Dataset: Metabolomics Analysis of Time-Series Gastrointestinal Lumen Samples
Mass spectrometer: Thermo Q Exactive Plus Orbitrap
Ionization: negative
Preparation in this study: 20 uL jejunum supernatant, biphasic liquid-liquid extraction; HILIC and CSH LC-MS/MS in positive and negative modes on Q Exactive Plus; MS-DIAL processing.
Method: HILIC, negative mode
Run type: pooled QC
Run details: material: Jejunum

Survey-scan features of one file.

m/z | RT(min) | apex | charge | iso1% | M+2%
333.1040 | 9.79 | 8.7e4 | 1 | 15 | -
241.0931 | 9.79 | 3.0e5 | 1 | 9 | -
133.0126 | 9.79 | 1.7e5 | - | - | -
347.1196 | 9.80 | 1.6e5 | 1 | 11 | -
665.2132 | 9.80 | 9.6e4 | 1 | 29 | -
711.2187 | 9.80 | 1.5e5 | 1 | 26 | 8
503.1603 | 9.81 | 4.3e5 | 1 | 21 | 5
246.1449 | 9.82 | 2.9e5 | 1 | 12 | -
161.0440 | 9.82 | 2.6e5 | - | - | -
539.1369 | 9.82 | 2.5e5 | - | - | -
132.8662 | 9.82 | 2.0e5 | - | - | -
541.1337 | 9.82 | 9.0e4 | 1 | 20 | 11
246.0721 | 9.82 | 8.7e4 | - | - | -
377.0843 | 9.83 | 5.6e5 | 1 | 14 | 32
341.1077 | 9.83 | 4.6e5 | 1 | 13 | 4
533.1706 | 9.83 | 2.9e5 | 1 | 23 | 6
455.1005 | 9.83 | 9.2e4 | - | - | -
211.0824 | 9.84 | 2.9e5 | 1 | 13 | -
146.9218 | 9.85 | 2.9e5 | - | - | -
282.1197 | 9.85 | 1.6e5 | 1 | 9 | -
102.9319 | 9.85 | 1.3e5 | - | - | -
194.9229 | 9.85 | 9.4e4 | - | - | -
192.9274 | 9.85 | 2.2e5 | - | - | -
116.9269 | 9.85 | 1.2e5 | - | - | -
90.9319 | 9.85 | 9.8e4 | - | - | -
268.1042 | 9.86 | 2.0e5 | 1 | 12 | -
317.1455 | 9.86 | 1.3e5 | 1 | 14 | -
148.9172 | 9.86 | 1.1e5 | - | - | -
362.1306 | 9.86 | 1.4e5 | 1 | 13 | -
133.0126 | 9.87 | 2.0e5 | - | - | -
90.9319 | 9.87 | 8.8e4 | - | - | -
463.1781 | 9.87 | 1.2e5 | 1 | 21 | -
237.0605 | 9.87 | 1.1e5 | - | - | -
89.0228 | 9.88 | 2.5e5 | - | - | -
132.0286 | 9.88 | 2.0e5 | - | - | -
78.9574 | 9.88 | 1.6e5 | - | - | -
96.9680 | 9.88 | 4.0e5 | - | - | -
711.2188 | 9.88 | 1.5e5 | 1 | 29 | 8
202.1184 | 9.89 | 1.9e5 | 1 | 10 | -
241.0931 | 9.90 | 1.9e5 | 1 | 12 | -
132.8662 | 9.91 | 2.3e5 | - | - | -
116.0238 | 9.91 | 9.4e4 | 1 | 6 | -
401.0451 | 9.92 | 1.4e5 | 1 | 11 | -
101.0228 | 9.92 | 1.1e5 | - | - | -
274.1399 | 9.92 | 1.7e5 | 1 | 15 | -
96.9680 | 9.92 | 3.8e5 | - | - | -
161.0440 | 9.92 | 2.4e5 | - | - | -
89.0228 | 9.93 | 2.6e5 | - | - | -
132.0286 | 9.93 | 1.9e5 | - | - | -
260.1242 | 9.95 | 1.5e5 | 1 | 13 | -
154.0606 | 9.96 | 2.1e5 | - | - | -
357.1027 | 9.96 | 1.8e5 | 1 | 12 | -
232.1291 | 9.97 | 2.5e5 | 1 | 10 | -
711.2190 | 9.97 | 9.1e4 | - | - | -
112.9840 | 9.98 | 5.0e5 | - | - | -
132.0286 | 9.98 | 1.7e5 | - | - | -
89.0228 | 9.98 | 2.5e5 | - | - | -
96.9680 | 9.99 | 3.8e5 | - | - | -
259.1402 | 10.00 | 1.1e5 | 1 | 10 | -
259.0425 | 10.01 | 2.1e5 | - | - | -
132.8662 | 10.01 | 2.1e5 | - | - | -
166.0423 | 10.01 | 1.6e5 | - | - | -
191.1044 | 10.01 | 9.0e4 | - | - | -
112.9841 | 10.01 | 4.9e5 | 1 | 3 | -
405.1001 | 10.01 | 1.5e5 | 1 | 18 | -
96.9585 | 10.01 | 1.2e5 | - | - | -
115.0020 | 10.01 | 9.5e4 | - | - | -
78.9574 | 10.02 | 1.4e5 | - | - | -
243.0406 | 10.03 | 4.1e5 | 1 | 6 | 10
260.9975 | 10.03 | 1.0e5 | - | - | -
87.0071 | 10.03 | 8.7e4 | - | - | -
195.0496 | 10.04 | 3.9e5 | 1 | 7 | -
331.9830 | 10.04 | 2.0e5 | 1 | 15 | -
371.1182 | 10.04 | 1.6e5 | 1 | 18 | -
327.0921 | 10.04 | 1.3e5 | 1 | 19 | -
75.0071 | 10.04 | 1.1e5 | - | - | -
115.0020 | 10.04 | 1.3e5 | - | - | -
545.1497 | 10.04 | 1.1e5 | 1 | 26 | -
196.9219 | 10.06 | 3.4e5 | - | - | -
207.0133 | 10.06 | 3.3e5 | 1 | 9 | -
237.8869 | 10.06 | 1.6e5 | 1 | 18 | -
97.9578 | 10.06 | 1.4e5 | - | - | -
336.8575 | 10.06 | 1.2e5 | - | - | -
277.0225 | 10.06 | 9.2e4 | - | - | -
289.0225 | 10.07 | 6.2e5 | 1 | 7 | 5
304.9809 | 10.07 | 5.4e5 | 1 | 5 | 1
451.0533 | 10.07 | 3.2e5 | 1 | 19 | 55
465.0175 | 10.07 | 1.6e5 | 1 | 22 | -
291.0018 | 10.07 | 1.1e5 | - | - | -
191.0184 | 10.07 | 4.2e5 | 1 | 7 | -
115.0020 | 10.07 | 1.7e5 | - | - | -
405.1166 | 10.07 | 1.2e5 | 1 | 16 | -
289.0320 | 10.07 | 9.8e4 | - | - | -
355.0869 | 10.08 | 2.1e5 | 1 | 13 | -
665.2132 | 10.11 | 4.6e5 | 1 | 24 | 8
701.1898 | 10.11 | 4.0e5 | 1 | 27 | 27
711.2187 | 10.11 | 1.9e5 | 1 | 27 | 4
116.9269 | 10.11 | 1.6e5 | - | - | -
131.9828 | 10.11 | 1.4e5 | 1 | 10 | -
386.9380 | 10.12 | 3.8e5 | - | - | -
161.0440 | 10.12 | 2.0e5 | - | - | -
387.9391 | 10.12 | 1.9e5 | - | - | -
388.9350 | 10.12 | 1.6e5 | 1 | 36 | 16
500.9182 | 10.12 | 1.1e5 | - | - | -
61.9868 | 10.12 | 1.0e5 | - | - | -
264.9264 | 10.13 | 1.7e5 | 1 | 22 | -
322.9402 | 10.13 | 1.6e5 | - | - | -
262.9292 | 10.14 | 2.9e5 | - | - | -
373.0100 | 10.14 | 1.5e5 | 1 | 34 | 31
148.9482 | 10.14 | 1.4e5 | 1 | 13 | 48
246.9586 | 10.15 | 1.2e5 | 1 | 27 | -
226.9648 | 10.16 | 2.3e5 | 1 | 15 | 13
89.0228 | 10.16 | 2.1e5 | 1 | 2 | -
172.8664 | 10.16 | 9.7e4 | 1 | 10 | 18
126.8794 | 10.17 | 1.6e5 | - | - | -
170.8693 | 10.17 | 1.6e5 | - | - | -
305.0355 | 10.17 | 1.6e5 | - | - | -
128.8764 | 10.17 | 9.6e4 | 1 | 13 | 14
112.9840 | 10.18 | 3.5e5 | - | - | -
132.8662 | 10.19 | 2.1e5 | - | - | -
116.9269 | 10.19 | 1.2e5 | - | - | -
61.9868 | 10.20 | 9.6e4 | - | - | -
133.0126 | 10.23 | 5.4e5 | - | - | -
96.9586 | 10.24 | 1.9e5 | - | - | -
549.1658 | 10.24 | 1.1e5 | 1 | 20 | -
539.1370 | 10.24 | 1.0e5 | 1 | 23 | 36
75.0072 | 10.25 | 9.8e4 | - | - | -
133.0126 | 10.26 | 7.0e5 | - | - | -
160.8405 | 10.26 | 2.6e5 | - | - | -
112.9841 | 10.26 | 3.9e5 | 1 | 4 | -
132.8663 | 10.26 | 2.7e5 | - | - | -
130.9820 | 10.26 | 2.1e5 | - | - | -
135.0283 | 10.27 | 4.6e5 | - | - | -
469.2024 | 10.30 | 1.7e5 | 1 | 23 | -
193.0586 | 10.30 | 1.3e5 | 1 | 12 | -
96.9585 | 10.31 | 1.6e5 | - | - | -
89.0228 | 10.31 | 2.2e5 | 1 | 5 | -
96.9585 | 10.31 | 1.7e5 | - | - | -
78.9575 | 10.31 | 9.4e4 | - | - | -
96.9680 | 10.32 | 2.0e5 | - | - | -
112.9840 | 10.33 | 4.5e5 | - | - | -
96.9681 | 10.33 | 2.0e5 | - | - | -
115.0021 | 10.33 | 9.2e4 | - | - | -
191.0649 | 10.35 | 8.9e4 | - | - | -
383.1183 | 10.35 | 3.9e5 | 1 | 17 | -
191.0468 | 10.35 | 9.5e4 | - | - | -
146.9370 | 10.36 | 2.0e5 | - | - | -
135.0474 | 10.36 | 1.9e5 | - | - | -
172.8286 | 10.36 | 1.1e5 | - | - | -
406.1035 | 10.36 | 8.7e4 | - | - | -
161.0440 | 10.37 | 2.0e5 | - | - | -
405.1001 | 10.37 | 5.2e5 | - | - | -
112.9840 | 10.37 | 4.6e5 | - | - | -
195.0496 | 10.37 | 3.5e5 | 1 | 7 | 1
132.8663 | 10.37 | 3.1e5 | - | - | -
96.9585 | 10.37 | 1.3e5 | - | - | -
316.9277 | 10.37 | 8.9e4 | - | - | -
102.9472 | 10.38 | 9.6e4 | - | - | -
276.0327 | 10.39 | 1.3e5 | - | - | -
249.0138 | 10.39 | 1.5e5 | - | - | -
96.9681 | 10.40 | 1.9e5 | - | - | -
96.9585 | 10.40 | 1.2e5 | - | - | -
146.9371 | 10.40 | 2.2e5 | - | - | -
259.0426 | 10.41 | 4.8e5 | 1 | 9 | -
136.9082 | 10.43 | 1.1e5 | - | - | -
126.8794 | 10.44 | 1.8e5 | - | - | -
434.8704 | 10.45 | 5.0e5 | - | - | -
178.9475 | 10.45 | 2.8e5 | - | - | -
288.9355 | 10.45 | 1.9e5 | 1 | 16 | 16
372.9002 | 10.45 | 1.9e5 | - | - | -
136.9082 | 10.45 | 1.5e5 | - | - | -
102.9472 | 10.45 | 1.0e5 | - | - | -
564.8282 | 10.45 | 1.4e5 | 1 | 12 | -
146.9596 | 10.46 | 5.9e5 | - | - | -
132.8662 | 10.46 | 2.4e5 | - | - | -
128.8765 | 10.46 | 1.2e5 | - | - | -
450.9706 | 10.46 | 1.2e5 | - | - | -
146.9371 | 10.46 | 2.4e5 | - | - | -
502.8580 | 10.46 | 1.2e5 | 1 | 10 | -
174.9617 | 10.48 | 9.4e4 | - | - | -
146.9371 | 10.50 | 2.7e5 | - | - | -
132.8662 | 10.50 | 2.7e5 | - | - | -
126.8794 | 10.51 | 2.2e5 | - | - | -
321.0129 | 10.51 | 2.1e5 | - | - | -
132.8662 | 10.52 | 3.0e5 | - | - | -
112.9840 | 10.53 | 4.5e5 | - | - | -
161.0440 | 10.54 | 2.0e5 | - | - | -
136.9082 | 10.54 | 1.4e5 | - | - | -
126.8794 | 10.55 | 2.3e5 | - | - | -
128.8764 | 10.55 | 1.6e5 | - | - | -
136.8706 | 10.55 | 1.0e5 | - | - | -
133.0128 | 10.55 | 3.3e5 | - | - | -
132.8663 | 10.55 | 3.3e5 | - | - | -
242.9425 | 10.55 | 2.3e5 | - | - | -
102.9472 | 10.55 | 1.3e5 | - | - | -
146.9371 | 10.57 | 3.5e5 | - | - | -
102.9472 | 10.62 | 1.3e5 | - | - | -
126.8794 | 10.63 | 2.5e5 | - | - | -
132.8663 | 10.63 | 3.2e5 | - | - | -
128.8765 | 10.64 | 1.5e5 | - | - | -
96.9680 | 10.64 | 1.4e5 | - | - | -
132.8663 | 10.65 | 3.3e5 | - | - | -
102.9472 | 10.65 | 1.4e5 | - | - | -
161.0440 | 10.66 | 1.8e5 | - | - | -
132.8662 | 10.66 | 3.2e5 | - | - | -
132.8662 | 10.69 | 3.3e5 | - | - | -
126.8794 | 10.69 | 2.6e5 | - | - | -
102.9472 | 10.69 | 1.6e5 | - | - | -
146.9371 | 10.70 | 4.2e5 | - | - | -
128.8764 | 10.70 | 1.6e5 | - | - | -
133.0126 | 10.71 | 3.8e5 | 1 | 6 | -
161.0440 | 10.72 | 1.9e5 | - | - | -
146.9370 | 10.74 | 4.3e5 | - | - | -
132.8662 | 10.74 | 3.4e5 | - | - | -
320.8852 | 10.75 | 2.0e5 | - | - | -
102.9471 | 10.75 | 1.6e5 | - | - | -
146.9370 | 10.76 | 4.6e5 | - | - | -
102.9472 | 10.77 | 1.6e5 | - | - | -
128.8768 | 10.77 | 1.2e5 | - | - | -
133.0126 | 10.77 | 3.9e5 | 1 | 5 | -
126.8794 | 10.77 | 2.3e5 | - | - | -
132.8662 | 10.78 | 4.0e5 | - | - | -
96.9680 | 10.78 | 1.4e5 | - | - | -
102.9473 | 10.79 | 1.6e5 | - | - | -
126.8794 | 10.80 | 2.3e5 | - | - | -
102.9472 | 10.80 | 1.8e5 | - | - | -
128.8764 | 10.81 | 1.4e5 | - | - | -
146.9370 | 10.82 | 4.7e5 | - | - | -
132.8662 | 10.82 | 3.9e5 | - | - | -
160.8405 | 10.82 | 3.8e5 | - | - | -
126.8794 | 10.84 | 2.3e5 | 1 | 4 | -
102.9472 | 10.84 | 1.9e5 | - | - | -
128.8765 | 10.86 | 1.3e5 | - | - | -
146.9370 | 10.88 | 5.0e5 | - | - | -
132.8663 | 10.88 | 3.8e5 | - | - | -
126.8794 | 10.88 | 2.2e5 | - | - | -
195.0496 | 10.89 | 4.3e5 | - | - | -
161.0440 | 10.89 | 1.8e5 | 1 | 9 | -
132.8662 | 10.89 | 3.8e5 | - | - | -
102.9473 | 10.90 | 1.9e5 | - | - | -
128.8764 | 10.90 | 1.5e5 | - | - | -
102.9472 | 10.91 | 1.9e5 | - | - | -
133.0126 | 10.92 | 3.8e5 | - | - | -
161.0440 | 10.92 | 1.7e5 | - | - | -
132.8662 | 10.93 | 3.8e5 | - | - | -
160.8405 | 10.93 | 3.6e5 | - | - | -
146.9370 | 10.95 | 5.2e5 | - | - | -
102.9472 | 10.95 | 1.9e5 | - | - | -
133.0126 | 10.95 | 3.5e5 | - | - | -
102.9472 | 10.96 | 2.0e5 | - | - | -
96.9680 | 10.97 | 1.5e5 | - | - | -
161.0440 | 10.98 | 1.9e5 | - | - | -
126.8794 | 10.99 | 2.2e5 | - | - | -
136.9082 | 11.00 | 1.1e5 | - | - | -
132.8662 | 11.01 | 3.9e5 | - | - | -
133.0126 | 11.01 | 3.6e5 | - | - | -
160.8405 | 11.01 | 3.9e5 | - | - | -
161.0440 | 11.02 | 1.7e5 | - | - | -
126.8794 | 11.02 | 2.2e5 | - | - | -
146.9370 | 11.03 | 5.5e5 | - | - | -
102.9472 | 11.03 | 2.1e5 | - | - | -
161.0440 | 11.04 | 1.9e5 | - | - | -
126.8793 | 11.06 | 2.4e5 | - | - | -
132.8662 | 11.07 | 4.4e5 | - | - | -
128.8764 | 11.07 | 1.5e5 | - | - | -
154.9727 | 11.07 | 1.2e5 | - | - | -
96.9682 | 11.07 | 1.3e5 | - | - | -
102.9472 | 11.09 | 2.0e5 | - | - | -
96.9682 | 11.09 | 1.1e5 | - | - | -
160.8405 | 11.10 | 4.7e5 | - | - | -
126.8794 | 11.10 | 2.5e5 | - | - | -
132.8663 | 11.11 | 4.4e5 | - | - | -
161.0440 | 11.12 | 1.8e5 | - | - | -
128.8764 | 11.12 | 1.5e5 | - | - | -
160.8405 | 11.13 | 5.6e5 | - | - | -
102.9472 | 11.14 | 2.0e5 | - | - | -
132.8662 | 11.14 | 4.4e5 | - | - | -
102.9472 | 11.16 | 2.0e5 | - | - | -
132.8662 | 11.17 | 4.6e5 | - | - | -
161.0440 | 11.19 | 1.8e5 | - | - | -
128.8765 | 11.20 | 1.6e5 | - | - | -
160.8405 | 11.21 | 6.0e5 | - | - | -
102.9472 | 11.22 | 2.1e5 | - | - | -
96.9682 | 11.22 | 1.3e5 | - | - | -
161.0440 | 11.23 | 1.8e5 | - | - | -
160.8405 | 11.24 | 7.1e5 | - | - | -
146.9370 | 11.24 | 5.9e5 | - | - | -
132.8662 | 11.24 | 5.1e5 | - | - | -
126.8794 | 11.24 | 2.6e5 | - | - | -
170.8318 | 11.24 | 2.5e5 | 1 | 6 | -
164.8346 | 11.24 | 2.2e5 | - | - | -
168.8348 | 11.24 | 1.7e5 | - | - | -
133.0126 | 11.24 | 2.5e5 | - | - | -
91.0021 | 11.26 | 6.7e5 | - | - | -
161.0440 | 11.26 | 1.8e5 | - | - | -
102.9472 | 11.29 | 2.2e5 | - | - | -
132.8662 | 11.29 | 4.9e5 | - | - | -
154.9726 | 11.29 | 1.3e5 | - | - | -
126.8794 | 11.30 | 2.7e5 | - | - | -
154.9726 | 11.30 | 1.2e5 | - | - | -
132.8662 | 11.32 | 4.5e5 | - | - | -
126.8794 | 11.32 | 2.7e5 | - | - | -
133.0128 | 11.33 | 2.0e5 | - | - | -
89.0228 | 11.35 | 1.8e5 | - | - | -
136.9082 | 11.35 | 1.2e5 | - | - | -
102.9472 | 11.37 | 2.3e5 | - | - | -
89.0228 | 11.37 | 1.8e5 | - | - | -
132.8662 | 11.38 | 4.9e5 | - | - | -
126.8794 | 11.38 | 2.9e5 | - | - | -
126.8794 | 11.39 | 3.0e5 | - | - | -
102.9472 | 11.39 | 2.4e5 | - | - | -
128.8764 | 11.39 | 2.1e5 | - | - | -
172.8287 | 11.39 | 1.3e5 | - | - | -
132.8663 | 11.40 | 5.3e5 | - | - | -
161.0440 | 11.41 | 2.0e5 | - | - | -
89.0228 | 11.41 | 1.7e5 | - | - | -
126.8794 | 11.41 | 2.8e5 | - | - | -
136.9082 | 11.41 | 1.2e5 | - | - | -
154.9727 | 11.43 | 1.8e5 | - | - | -
128.8767 | 11.43 | 1.5e5 | - | - | -
132.8663 | 11.44 | 5.0e5 | - | - | -
102.9472 | 11.45 | 2.6e5 | - | - | -
96.9681 | 11.46 | 1.3e5 | - | - | -
126.8794 | 11.46 | 2.8e5 | - | - | -
128.8765 | 11.46 | 1.8e5 | - | - | -
154.9727 | 11.47 | 1.9e5 | - | - | -
161.0440 | 11.47 | 1.8e5 | - | - | -
132.8663 | 11.50 | 5.1e5 | - | - | -
126.8793 | 11.50 | 3.0e5 | - | - | -
102.9472 | 11.52 | 2.4e5 | 1 | 3 | -
161.0440 | 11.52 | 2.0e5 | - | - | -
126.8794 | 11.53 | 3.0e5 | - | - | -
128.8764 | 11.54 | 1.8e5 | - | - | -
136.9082 | 11.54 | 1.3e5 | - | - | -
102.9472 | 11.55 | 2.6e5 | - | - | -
133.0127 | 11.56 | 1.3e5 | - | - | -
154.9727 | 11.56 | 2.6e5 | - | - | -
128.8765 | 11.58 | 1.9e5 | 1 | 2 | -
102.9472 | 11.58 | 2.5e5 | - | - | -
132.8663 | 11.59 | 5.0e5 | - | - | -
132.8663 | 11.61 | 5.3e5 | - | - | -
154.9727 | 11.61 | 2.8e5 | - | - | -
136.9082 | 11.62 | 1.3e5 | - | - | -
132.8663 | 11.63 | 4.8e5 | - | - | -
102.9472 | 11.63 | 2.5e5 | - | - | -
133.0126 | 11.63 | 1.3e5 | - | - | -
128.9733 | 11.65 | 9.4e4 | - | - | -
126.8794 | 11.65 | 3.0e5 | - | - | -
170.8694 | 11.66 | 3.8e5 | - | - | -
126.8794 | 11.66 | 3.1e5 | - | - | -
102.9472 | 11.66 | 2.6e5 | - | - | -
96.9681 | 11.66 | 1.4e5 | - | - | -
230.9547 | 11.67 | 5.8e5 | - | - | -
132.8662 | 11.67 | 5.4e5 | - | - | -
172.8664 | 11.67 | 2.5e5 | - | - | -
128.8764 | 11.67 | 1.9e5 | - | - | -
136.9082 | 11.67 | 1.3e5 | - | - | -
161.0440 | 11.68 | 1.8e5 | - | - | -
154.9727 | 11.70 | 3.3e5 | - | - | -
132.8662 | 11.71 | 5.2e5 | - | - | -
146.9370 | 11.71 | 7.1e5 | - | - | -
154.9727 | 11.71 | 3.3e5 | - | - | -
89.0228 | 11.72 | 1.7e5 | - | - | -
126.8794 | 11.73 | 2.9e5 | - | - | -
146.9370 | 11.74 | 7.1e5 | 1 | 3 | -
132.8662 | 11.74 | 5.2e5 | - | - | -
102.9472 | 11.74 | 2.5e5 | - | - | -
228.9591 | 11.74 | 1.7e5 | - | - | -
154.9726 | 11.74 | 3.4e5 | 1 | 3 | -
126.8794 | 11.74 | 3.1e5 | - | - | -
152.9770 | 11.74 | 2.5e5 | - | - | -
128.8764 | 11.75 | 1.8e5 | 1 | 3 | -
133.0126 | 11.75 | 1.3e5 | - | - | -
128.9733 | 11.75 | 1.0e5 | - | - | -
256.9542 | 11.75 | 6.3e5 | 1 | 3 | 3
132.8662 | 11.75 | 5.9e5 | - | - | -
206.9715 | 11.75 | 5.4e5 | 1 | 5 | 2
134.8636 | 11.76 | 4.7e5 | - | - | -
164.8346 | 11.77 | 3.1e5 | - | - | -
102.9472 | 11.78 | 2.6e5 | - | - | -
133.0126 | 11.78 | 1.2e5 | - | - | -
128.9733 | 11.78 | 1.0e5 | - | - | -
126.8794 | 11.78 | 3.1e5 | - | - | -
204.9554 | 11.78 | 1.8e5 | - | - | -
128.8764 | 11.79 | 2.0e5 | - | - | -
136.8615 | 11.79 | 1.7e5 | - | - | -
133.0126 | 11.79 | 1.2e5 | - | - | -
96.9682 | 11.80 | 1.1e5 | - | - | -
102.9472 | 11.81 | 2.6e5 | - | - | -
146.9371 | 11.81 | 7.0e5 | - | - | -
128.8765 | 11.81 | 1.8e5 | - | - | -
126.8795 | 11.82 | 2.7e5 | - | - | -
133.0127 | 11.83 | 1.1e5 | - | - | -
161.0440 | 11.86 | 2.0e5 | - | - | -
128.8765 | 11.87 | 1.7e5 | - | - | -
126.8794 | 11.88 | 3.0e5 | - | - | -
154.9727 | 11.88 | 2.6e5 | - | - | -
178.9560 | 11.89 | 8.9e4 | - | - | -
128.8764 | 11.90 | 1.8e5 | - | - | -
154.9727 | 11.92 | 2.2e5 | - | - | -
